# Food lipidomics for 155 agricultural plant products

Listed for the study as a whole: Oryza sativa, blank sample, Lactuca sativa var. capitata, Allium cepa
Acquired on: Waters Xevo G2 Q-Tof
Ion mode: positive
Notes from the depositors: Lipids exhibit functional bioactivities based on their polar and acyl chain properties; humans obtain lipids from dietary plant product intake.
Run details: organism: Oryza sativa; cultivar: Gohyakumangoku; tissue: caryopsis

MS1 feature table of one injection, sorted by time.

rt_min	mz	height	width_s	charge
14.28	288.182	7.3e2	2	-
14.28	153.097	5.9e2	2	-
14.28	205.088	5.9e2	3	-
14.29	251.187	8.1e2	3	-
14.29	223.136	7.4e2	5	-
14.29	253.139	6.9e2	1	-
14.31	228.196	1.3e3	8	-
14.31	141.094	7.8e2	5	-
14.31	271.152	7.5e2	2	-
14.31	153.094	8.9e2	1	-
14.32	241.143	1.5e3	4	-
14.32	187.098	9.0e2	2	-
14.32	239.129	8.7e2	6	-
14.32	276.148	8.0e2	1	-
14.32	211.097	1.2e3	5	-
14.32	190.956	1.1e3	3	-
14.32	255.162	1.0e3	3	-
14.32	229.105	7.8e2	2	-
14.32	127.075	7.7e2	3	-
14.32	151.096	7.6e2	5	-
14.32	245.141	6.3e2	3	-
14.33	111.083	9.2e2	2	-
14.33	243.124	8.0e2	8	-
14.33	145.979	7.5e2	2	-
14.33	179.109	6.7e2	6	-
14.34	157.089	1.3e3	3	-
14.34	225.114	1.1e3	12	-
14.34	269.173	6.0e2	2	-
14.34	253.183	5.9e2	3	-
14.34	183.103	1.8e3	6	-
14.34	229.145	1.5e3	12	-
14.34	262.164	8.2e2	2	-
14.34	184.103	6.9e2	3	-
14.34	283.155	6.5e2	7	-
14.34	318.190	6.5e2	3	-
14.34	256.153	1.0e3	2	-
14.34	153.091	6.8e2	3	-
14.35	290.158	6.6e2	2	-
14.36	244.155	1.0e3	4	-
14.36	253.149	8.1e2	2	-
